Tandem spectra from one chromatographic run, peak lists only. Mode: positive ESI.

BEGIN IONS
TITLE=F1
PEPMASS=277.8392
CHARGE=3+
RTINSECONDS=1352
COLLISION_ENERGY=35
173.031 11
201.023 10
271.994 13
316.358 100
372.880 3
END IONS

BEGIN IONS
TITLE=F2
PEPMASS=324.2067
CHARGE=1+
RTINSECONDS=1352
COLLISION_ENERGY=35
212.183 5
268.255 100
END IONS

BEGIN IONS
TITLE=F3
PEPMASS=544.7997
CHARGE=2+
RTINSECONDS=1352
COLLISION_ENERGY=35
383.727 31
392.480 95
443.055 16
452.001 100
478.605 16
487.339 57
488.022 33
536.272 89
677.381 18
783.666 27
END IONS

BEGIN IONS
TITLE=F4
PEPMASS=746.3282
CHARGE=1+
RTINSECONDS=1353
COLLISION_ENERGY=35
447.209 11
483.565 11
499.309 31
500.286 64
501.399 16
516.261 45
517.237 100
518.281 70
729.318 30
730.433 58
END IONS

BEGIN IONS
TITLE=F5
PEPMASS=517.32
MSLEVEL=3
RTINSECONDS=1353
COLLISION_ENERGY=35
199.782 7
216.212 8
217.135 9
316.022 12
389.321 29
430.679 7
471.825 10
481.262 7
499.267 56
500.323 100
END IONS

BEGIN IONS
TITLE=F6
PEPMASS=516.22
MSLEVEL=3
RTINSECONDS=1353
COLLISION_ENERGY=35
198.947 5
315.390 39
384.299 26
388.263 7
394.176 9
399.986 7
480.104 6
481.226 12
498.151 25
499.305 100
END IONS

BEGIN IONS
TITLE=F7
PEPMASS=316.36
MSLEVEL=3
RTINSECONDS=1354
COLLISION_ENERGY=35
129.028 17
129.969 9
147.082 10
226.130 13
258.128 22
294.253 31
298.535 81
299.339 9
307.661 100
308.460 9
END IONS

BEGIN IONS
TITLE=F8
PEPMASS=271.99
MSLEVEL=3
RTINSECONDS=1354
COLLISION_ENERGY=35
173.307 37
220.742 8
240.977 16
247.164 11
250.981 41
251.935 14
259.989 100
260.654 78
264.019 8
265.841 92
END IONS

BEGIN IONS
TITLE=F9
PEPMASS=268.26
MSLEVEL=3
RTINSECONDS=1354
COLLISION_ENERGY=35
184.010 2
211.282 4
212.209 100
252.244 9
END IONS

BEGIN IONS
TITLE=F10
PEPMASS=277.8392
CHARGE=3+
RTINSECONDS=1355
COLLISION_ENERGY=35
173.104 10
201.004 10
272.048 17
316.349 100
372.732 3
END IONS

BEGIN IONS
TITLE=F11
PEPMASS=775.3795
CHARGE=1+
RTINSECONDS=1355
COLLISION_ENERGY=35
345.069 4
490.067 5
513.141 6
523.237 25
531.483 7
541.327 100
559.318 75
561.253 12
739.184 7
757.616 5
END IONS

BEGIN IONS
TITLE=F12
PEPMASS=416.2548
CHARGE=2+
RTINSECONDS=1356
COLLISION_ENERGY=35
173.061 32
316.560 22
398.510 29
407.625 100
408.385 23
613.483 28
614.515 40
631.530 90
632.475 32
685.512 47
END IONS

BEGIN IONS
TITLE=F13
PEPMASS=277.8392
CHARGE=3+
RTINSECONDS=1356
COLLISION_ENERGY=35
173.066 10
200.955 11
272.010 20
316.403 100
317.357 3
372.976 3
END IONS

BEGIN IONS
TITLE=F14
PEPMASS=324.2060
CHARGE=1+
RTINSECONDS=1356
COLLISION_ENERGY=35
212.053 3
268.232 100
END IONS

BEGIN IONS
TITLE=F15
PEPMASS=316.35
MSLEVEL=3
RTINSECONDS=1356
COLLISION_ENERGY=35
129.065 10
226.116 11
241.220 16
258.263 20
289.689 18
294.180 44
298.556 87
299.249 16
307.676 100
308.285 13
END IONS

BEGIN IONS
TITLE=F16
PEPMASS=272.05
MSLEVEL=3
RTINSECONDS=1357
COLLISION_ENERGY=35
83.824 2
97.950 11
129.181 10
220.656 26
243.588 40
252.098 28
260.165 100
261.300 11
266.292 50
END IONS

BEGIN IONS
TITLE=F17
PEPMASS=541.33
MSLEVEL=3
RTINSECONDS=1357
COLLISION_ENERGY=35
187.390 6
251.098 8
263.861 6
378.998 5
394.277 5
470.407 19
496.046 6
505.256 7
513.358 37
523.414 100
END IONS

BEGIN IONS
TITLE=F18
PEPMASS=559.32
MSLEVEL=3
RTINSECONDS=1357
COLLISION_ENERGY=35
345.003 10
375.461 5
412.338 8
452.374 3
469.993 4
479.391 4
523.411 10
531.207 14
541.264 100
541.870 5
END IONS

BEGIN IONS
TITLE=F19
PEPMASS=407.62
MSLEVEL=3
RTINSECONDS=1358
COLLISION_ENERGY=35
173.018 15
200.904 4
286.538 11
355.996 10
377.203 36
389.622 17
390.275 12
398.676 100
399.451 36
END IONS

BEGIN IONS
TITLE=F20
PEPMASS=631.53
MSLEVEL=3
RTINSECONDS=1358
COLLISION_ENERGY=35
485.773 4
486.435 32
503.426 100
504.356 10
571.524 3
587.404 3
613.689 19
614.606 13
END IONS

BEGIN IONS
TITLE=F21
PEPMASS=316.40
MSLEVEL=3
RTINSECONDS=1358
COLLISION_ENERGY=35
129.045 9
146.993 9
226.116 8
241.192 10
258.227 14
294.300 31
298.517 51
299.266 9
307.712 100
308.349 16
END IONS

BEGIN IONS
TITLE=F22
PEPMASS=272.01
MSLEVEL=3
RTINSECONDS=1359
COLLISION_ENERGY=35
173.065 6
221.263 8
237.230 7
243.716 15
246.614 9
252.626 13
260.378 100
262.528 46
263.370 9
266.033 49
END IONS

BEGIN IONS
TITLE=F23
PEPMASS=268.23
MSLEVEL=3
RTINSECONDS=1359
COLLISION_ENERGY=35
212.110 100
252.095 4
END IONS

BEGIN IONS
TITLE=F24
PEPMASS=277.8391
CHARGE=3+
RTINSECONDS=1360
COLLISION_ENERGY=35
173.043 10
200.969 11
272.046 13
316.365 100
372.940 3
END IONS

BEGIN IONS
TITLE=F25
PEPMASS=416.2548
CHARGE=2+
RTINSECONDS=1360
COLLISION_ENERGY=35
173.099 46
316.302 20
407.542 86
613.483 21
614.454 43
631.497 100
632.612 39
685.497 59
686.552 21
703.617 30
END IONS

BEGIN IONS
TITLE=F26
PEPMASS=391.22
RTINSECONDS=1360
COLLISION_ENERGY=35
148.951 13
166.936 6
177.121 17
187.109 31
215.086 100
279.023 11
286.148 70
358.687 4
373.223 51
381.882 5
END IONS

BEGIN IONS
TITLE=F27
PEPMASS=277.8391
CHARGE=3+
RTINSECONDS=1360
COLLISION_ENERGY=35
173.041 9
201.024 10
272.005 14
316.369 100
317.336 4
372.781 3
END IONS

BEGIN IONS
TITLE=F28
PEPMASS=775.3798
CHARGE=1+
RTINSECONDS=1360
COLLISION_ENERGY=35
490.371 6
497.671 4
523.356 9
531.416 4
541.378 92
559.311 100
561.313 13
656.552 3
739.233 3
757.476 6
END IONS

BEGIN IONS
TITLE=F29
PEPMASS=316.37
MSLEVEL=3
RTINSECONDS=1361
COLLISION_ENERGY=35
129.913 9
147.052 10
241.145 11
258.177 16
289.581 9
294.314 28
298.514 60
299.341 10
307.686 100
308.358 21
END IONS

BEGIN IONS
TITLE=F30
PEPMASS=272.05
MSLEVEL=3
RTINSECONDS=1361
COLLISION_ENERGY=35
129.091 10
137.700 6
147.045 7
246.273 26
251.041 7
254.512 6
260.075 100
262.335 10
263.721 7
266.207 51
END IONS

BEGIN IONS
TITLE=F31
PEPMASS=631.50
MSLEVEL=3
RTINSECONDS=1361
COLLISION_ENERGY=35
241.271 3
258.198 3
273.562 3
468.182 3
485.571 11
486.391 33
503.438 100
587.502 5
613.454 27
614.658 17
END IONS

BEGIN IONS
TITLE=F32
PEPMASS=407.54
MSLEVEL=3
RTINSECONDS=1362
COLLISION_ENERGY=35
173.041 39
201.107 21
226.023 9
244.284 15
327.467 16
374.243 11
385.840 18
389.389 37
390.126 86
398.654 100
END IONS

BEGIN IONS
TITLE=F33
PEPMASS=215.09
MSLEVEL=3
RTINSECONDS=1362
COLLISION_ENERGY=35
187.110 100
END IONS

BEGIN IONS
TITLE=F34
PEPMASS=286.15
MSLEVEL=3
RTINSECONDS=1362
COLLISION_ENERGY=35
215.030 100
241.078 14
268.231 2
END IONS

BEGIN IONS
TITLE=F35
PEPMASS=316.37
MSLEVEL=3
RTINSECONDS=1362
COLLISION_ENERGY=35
129.050 20
130.092 11
147.007 14
241.290 10
258.206 24
294.262 25
298.565 86
299.386 10
307.680 100
308.326 18
END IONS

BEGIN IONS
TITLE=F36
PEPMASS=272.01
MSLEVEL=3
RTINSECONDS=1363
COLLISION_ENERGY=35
129.949 8
147.145 4
220.767 15
246.119 6
247.328 5
260.401 100
262.492 10
263.802 4
266.128 65
266.797 6
END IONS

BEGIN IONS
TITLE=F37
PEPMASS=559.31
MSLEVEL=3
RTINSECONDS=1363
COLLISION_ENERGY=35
213.140 3
256.261 3
345.317 4
410.484 4
412.423 6
497.191 4
514.490 6
523.080 5
541.230 100
541.836 6
END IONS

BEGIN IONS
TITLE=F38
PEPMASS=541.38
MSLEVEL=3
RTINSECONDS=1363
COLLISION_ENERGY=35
394.193 10
428.098 13
440.080 6
451.815 9
495.437 9
496.447 8
505.386 13
506.393 5
513.496 20
523.253 100
END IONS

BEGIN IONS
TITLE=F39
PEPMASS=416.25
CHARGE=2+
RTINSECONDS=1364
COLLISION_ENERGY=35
173.151 30
398.563 22
407.647 74
571.428 18
614.504 31
631.486 100
632.543 27
685.502 44
686.549 21
703.533 17
END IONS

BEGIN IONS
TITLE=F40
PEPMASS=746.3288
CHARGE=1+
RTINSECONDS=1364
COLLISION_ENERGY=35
301.173 5
388.255 5
429.179 5
481.237 10
482.210 5
498.262 26
499.345 56
516.261 100
728.398 52
729.360 5
END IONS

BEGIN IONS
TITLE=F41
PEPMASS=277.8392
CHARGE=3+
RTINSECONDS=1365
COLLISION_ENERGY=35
173.076 9
200.962 11
272.014 17
316.395 100
317.354 2
372.975 3
END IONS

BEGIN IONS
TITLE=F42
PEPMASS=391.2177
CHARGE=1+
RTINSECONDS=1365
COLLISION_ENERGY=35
148.879 19
166.908 8
177.062 10
187.124 33
201.169 7
215.043 100
228.991 10
278.948 13
286.166 61
373.258 43
END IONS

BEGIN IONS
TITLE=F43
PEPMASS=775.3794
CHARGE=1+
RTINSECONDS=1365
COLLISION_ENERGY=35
354.931 5
470.260 5
490.375 8
523.234 25
531.405 7
541.396 86
559.282 100
561.356 9
656.390 10
757.563 21
END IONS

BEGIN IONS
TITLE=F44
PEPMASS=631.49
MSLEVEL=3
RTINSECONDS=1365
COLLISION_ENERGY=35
258.138 3
442.245 3
486.363 25
503.478 100
504.486 5
569.416 4
570.480 3
613.577 13
614.603 21
615.579 4
END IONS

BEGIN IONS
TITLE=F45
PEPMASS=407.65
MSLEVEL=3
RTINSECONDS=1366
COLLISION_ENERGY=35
173.010 35
201.009 16
208.029 9
223.053 7
227.421 5
367.944 12
390.082 68
392.702 12
398.701 100
399.363 30
END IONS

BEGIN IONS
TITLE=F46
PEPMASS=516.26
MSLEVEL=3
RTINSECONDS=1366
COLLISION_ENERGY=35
197.855 4
216.058 9
315.252 14
360.467 3
388.175 11
480.281 2
481.248 6
482.322 5
498.262 36
499.361 100
END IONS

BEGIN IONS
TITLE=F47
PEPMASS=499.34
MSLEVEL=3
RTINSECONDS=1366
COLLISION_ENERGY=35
213.956 24
308.170 16
354.365 6
372.382 13
382.263 35
400.223 81
454.392 31
471.433 40
481.243 31
482.424 100
END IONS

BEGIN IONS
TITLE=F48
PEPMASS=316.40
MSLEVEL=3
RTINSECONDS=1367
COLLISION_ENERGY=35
129.042 11
147.061 7
226.037 12
241.255 8
258.207 20
289.627 9
294.233 18
294.868 9
298.581 49
307.802 100
END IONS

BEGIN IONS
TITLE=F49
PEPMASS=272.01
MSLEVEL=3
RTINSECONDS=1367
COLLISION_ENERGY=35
221.620 4
243.002 10
243.604 3
247.042 4
251.097 4
252.201 5
260.331 100
261.967 26
263.483 4
266.509 15
END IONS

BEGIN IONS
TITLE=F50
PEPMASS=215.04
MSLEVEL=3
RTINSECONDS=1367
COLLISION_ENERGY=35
187.186 100
END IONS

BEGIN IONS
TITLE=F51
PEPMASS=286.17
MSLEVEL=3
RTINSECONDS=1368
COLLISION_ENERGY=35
96.092 2
153.458 3
187.169 9
215.033 100
223.390 3
241.172 12
268.171 11
END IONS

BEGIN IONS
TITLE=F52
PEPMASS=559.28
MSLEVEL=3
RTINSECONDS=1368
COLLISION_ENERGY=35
242.041 7
428.308 4
497.215 9
498.161 2
523.474 35
531.427 5
541.346 100
END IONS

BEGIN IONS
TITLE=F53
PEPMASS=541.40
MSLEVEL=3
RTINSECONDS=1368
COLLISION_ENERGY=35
327.025 10
357.094 5
395.323 15
412.317 20
439.737 4
470.166 18
496.220 7
505.244 12
513.394 34
523.319 100
END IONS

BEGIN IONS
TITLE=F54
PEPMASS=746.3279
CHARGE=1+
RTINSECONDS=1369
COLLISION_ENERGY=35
428.368 12
446.305 12
466.502 9
481.322 16
488.589 8
498.566 18
499.520 16
516.345 100
527.438 7
728.310 47
END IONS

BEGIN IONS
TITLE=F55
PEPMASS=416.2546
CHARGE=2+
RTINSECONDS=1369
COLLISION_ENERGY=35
173.131 38
201.127 20
407.407 39
408.149 25
613.630 19
614.552 45
631.645 100
632.601 41
685.554 60
703.536 24
END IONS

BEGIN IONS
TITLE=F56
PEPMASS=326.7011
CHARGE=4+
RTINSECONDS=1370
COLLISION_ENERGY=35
306.716 15
311.119 100
315.569 7
318.125 35
374.884 17
380.889 15
386.925 12
392.914 27
396.026 12
461.129 11
END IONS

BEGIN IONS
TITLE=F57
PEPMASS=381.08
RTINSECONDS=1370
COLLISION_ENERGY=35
157.086 44
158.096 24
184.857 100
185.975 33
299.012 23
314.175 20
326.293 24
362.983 15
366.736 29
369.315 31
END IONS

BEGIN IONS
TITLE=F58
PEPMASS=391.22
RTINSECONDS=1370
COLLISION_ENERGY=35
148.947 36
166.937 12
177.144 12
187.118 28
201.219 11
215.076 100
279.058 25
286.137 50
373.240 53
381.930 14
END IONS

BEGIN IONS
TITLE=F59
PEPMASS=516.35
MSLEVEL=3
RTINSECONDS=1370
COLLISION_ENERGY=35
197.666 10
216.056 21
270.696 4
388.395 6
399.849 4
482.570 15
498.527 35
499.397 100
END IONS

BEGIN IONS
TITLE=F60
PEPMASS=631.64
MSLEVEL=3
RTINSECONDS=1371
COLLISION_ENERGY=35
374.466 6
486.197 33
486.818 7
487.582 8
503.347 100
504.407 10
595.406 6
613.603 24
614.602 36
615.555 7
END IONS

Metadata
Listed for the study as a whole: food metagenome, blank sample
Acquired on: LTQ-FT (Thermo Fisher Scientific)
Sample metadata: organism: food metagenome; food: Yogurt
Title: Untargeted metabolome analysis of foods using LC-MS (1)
